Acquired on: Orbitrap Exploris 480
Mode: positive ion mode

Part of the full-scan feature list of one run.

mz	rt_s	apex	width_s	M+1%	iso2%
782.284	94	5.4e5	6	-	-
768.267	95	1.7e7	9	-	-
781.554	95	7.0e6	9	-	-
780.706	95	1.4e6	9	-	-
764.316	95	1.0e6	9	-	-
798.664	95	8.5e5	9	-	-
797.739	95	6.4e5	8	-	-
774.393	96	2.6e6	9	-	-
762.557	96	1.9e6	9	-	-
793.496	96	1.5e6	9	-	-
754.535	96	7.4e5	8	-	-
762.127	96	7.3e5	9	-	-
770.602	96	6.9e5	9	-	-
792.346	96	4.1e6	9	-	-
794.565	96	7.6e5	9	-	-
773.661	97	3.4e6	9	-	-
766.576	97	2.6e6	9	34	-
796.523	97	1.3e6	9	-	-
774.196	97	1.3e6	9	-	-
787.417	97	7.2e5	8	-	-
753.588	98	3.1e6	9	-	-
763.311	98	2.7e6	9	-	-
750.512	98	2.1e6	9	-	-
768.587	98	1.5e6	9	49	-
796.736	98	1.3e6	9	-	-
781.456	98	9.3e5	9	-	-
758.636	98	8.1e5	6	-	-
764.572	99	1.1e7	9	-	-
756.551	99	5.7e6	9	47	-
774.222	99	3.6e6	9	-	-
771.514	99	3.0e6	9	60	-
784.241	99	1.4e6	9	-	-
768.542	99	8.7e5	9	-	-
794.499	99	8.3e5	9	-	-
775.666	99	6.6e5	7	-	-
783.570	99	2.6e6	9	-	-
781.620	99	1.1e6	9	-	-
754.691	99	1.0e6	9	-	-
789.679	99	9.9e5	9	-	-
765.482	99	8.7e5	9	-	-
797.301	100	2.7e7	9	17	-
788.610	100	8.0e6	9	-	-
753.427	100	1.3e6	9	-	-
754.591	100	1.2e6	9	-	-
784.582	101	1.4e7	9	-	-
791.343	101	1.2e7	9	-	-
769.270	101	5.3e6	9	-	-
774.494	101	2.9e6	9	-	-
799.678	101	2.2e6	9	-	-
783.643	101	1.4e6	9	-	-
786.669	101	1.2e6	9	-	-
782.720	101	1.2e6	9	-	-
758.467	101	1.1e6	9	-	-
754.311	101	1.1e6	9	-	-
778.539	101	9.0e5	9	-	-
808.512	103	1.0e6	9	-	-
812.759	103	3.0e5	9	-	-
807.467	103	1.8e5	9	-	-
843.737	104	1.6e6	9	-	-
804.329	104	3.4e5	9	-	-
830.419	104	2.8e5	9	57	-
833.464	104	2.3e5	9	-	-
801.496	104	2.2e5	9	-	-
832.411	104	2.7e6	9	-	-
838.781	104	9.2e5	9	-	-
808.460	104	4.2e5	9	-	-
830.478	104	4.2e5	9	-	-
849.442	104	3.2e5	9	-	-
819.606	104	2.3e5	9	-	-
827.493	104	1.7e5	9	-	-
822.753	105	4.6e6	9	54	-
846.753	105	3.5e6	9	-	-
820.737	105	3.2e6	9	55	-
843.682	105	1.3e6	9	-	-
840.514	105	9.2e5	9	-	-
831.731	105	8.3e5	9	-	-
814.507	105	7.4e5	9	70	-
807.962	105	5.7e5	9	73	-
835.601	105	4.5e5	9	-	-
845.656	105	2.2e5	9	-	-
822.991	105	1.6e5	5	-	-
809.651	106	4.1e6	9	-	-
816.708	106	3.8e6	9	-	-
834.349	106	2.3e6	9	-	-
800.554	106	1.9e6	9	-	-
823.513	106	1.1e6	9	-	-
807.725	106	9.8e5	9	-	-
816.650	106	9.7e5	9	-	-
803.649	106	6.9e5	9	59	-
844.543	106	5.1e5	9	-	-
806.317	106	4.5e5	9	-	-
831.483	106	4.1e5	9	43	-
831.569	106	2.9e5	9	-	-
818.350	106	2.3e5	9	-	-
802.389	106	2.3e5	9	-	-
827.313	106	1.8e5	9	-	-
849.694	106	2.4e6	9	-	-
832.581	106	1.1e6	9	44	-
814.446	106	8.2e5	9	-	-
831.683	106	7.9e5	9	48	-
824.330	106	4.9e5	9	41	-
829.975	106	4.7e5	9	-	-
831.632	106	3.5e5	9	-	-
817.548	106	2.1e5	6	-	-
830.376	106	1.9e5	9	-	-
812.489	106	1.8e5	9	-	-
808.581	107	5.2e7	9	-	-
813.689	107	9.7e6	9	-	-
825.693	107	7.2e6	9	-	-
824.766	107	2.5e6	9	-	-
833.647	107	1.0e6	9	34	-
837.770	107	9.8e5	9	-	-
834.597	107	9.5e5	9	-	-
844.685	107	8.1e5	9	-	-
847.678	107	7.7e5	9	49	-
833.741	107	4.6e5	9	-	-
842.475	107	3.4e5	9	-	-
810.317	107	2.5e5	9	-	-
839.568	107	1.8e5	9	-	-
812.272	108	1.7e7	9	34	12
810.593	108	1.1e7	9	34	-
827.708	108	1.0e7	9	-	-
806.507	108	8.6e6	9	56	-
801.690	108	7.4e6	9	-	-
823.677	108	4.6e6	9	57	-
800.680	108	4.0e6	9	-	-
806.361	108	2.7e6	9	20	8
810.751	108	2.1e6	9	52	-
810.654	108	2.0e6	9	-	-
834.753	108	1.4e6	9	63	-
823.483	108	1.4e6	9	-	-
819.725	108	1.1e6	9	-	-
829.668	108	1.0e6	9	54	-
836.612	108	7.6e5	9	-	-
804.702	108	7.5e5	9	44	-
832.635	108	6.4e5	9	-	-
815.568	108	5.6e5	9	-	-
839.785	108	4.6e5	9	-	-
830.115	108	4.1e5	9	42	-
812.545	108	3.5e5	9	67	-
832.954	108	2.6e5	9	-	-
846.663	108	1.6e5	7	-	-
803.600	108	1.5e5	9	-	-
801.552	109	4.7e6	9	-	-
841.723	109	3.7e6	9	63	-
837.685	109	2.7e6	9	-	-
802.347	109	2.1e6	9	-	-
806.721	109	1.7e6	9	-	-
817.663	109	1.0e6	9	53	-
803.561	109	7.5e5	9	-	-
820.664	109	6.1e5	9	-	-
842.671	109	5.5e5	9	-	-
837.519	109	3.9e5	9	-	-
809.082	109	3.9e5	9	-	-
844.001	109	2.1e5	9	-	-
803.392	109	1.9e5	9	-	-
842.025	109	1.6e5	9	-	-
817.458	109	1.6e5	4	-	-
830.977	109	2.2e5	9	-	-
836.356	109	1.9e5	9	-	-
826.641	109	1.9e5	9	-	-
816.099	109	1.6e5	9	-	-
846.279	110	6.5e6	9	32	6
811.674	110	4.4e6	9	53	-
818.721	110	2.1e6	9	-	-
845.493	110	1.3e6	9	50	14
809.487	110	9.3e5	9	-	-
832.736	110	8.7e5	9	-	-
824.513	110	6.5e5	9	-	-
845.695	110	5.8e5	9	-	-
821.529	110	5.6e5	9	-	-
819.510	110	5.0e5	9	63	-
834.681	110	3.2e5	5	-	-
800.476	110	2.9e5	9	75	-
808.963	110	2.7e5	9	-	-
818.929	110	2.5e5	9	-	-
840.941	110	2.1e5	9	-	-
817.883	110	1.6e5	9	-	-
834.521	110	1.6e5	9	-	-
829.722	111	6.0e6	9	51	-
806.566	111	5.9e6	9	-	-
804.568	111	5.0e6	9	58	-
802.694	111	3.9e6	9	-	-
808.737	111	2.9e6	9	-	-
836.669	111	2.0e6	9	-	-
840.711	111	1.9e6	9	-	-
847.756	111	1.9e6	9	-	-
821.663	111	1.6e6	9	-	-
838.690	111	1.5e6	9	-	-
849.771	111	1.2e6	9	-	-
803.349	111	1.0e6	9	-	-
834.418	111	5.9e5	9	-	-
821.987	111	4.8e5	9	-	-
826.625	111	1.8e5	9	-	-
884.724	113	8.5e5	10	-	-
872.464	113	3.1e5	8	-	-
862.555	113	2.9e5	9	-	-
858.644	113	2.5e5	4	-	-
869.371	114	5.2e5	10	54	-
876.659	114	4.7e5	10	-	-
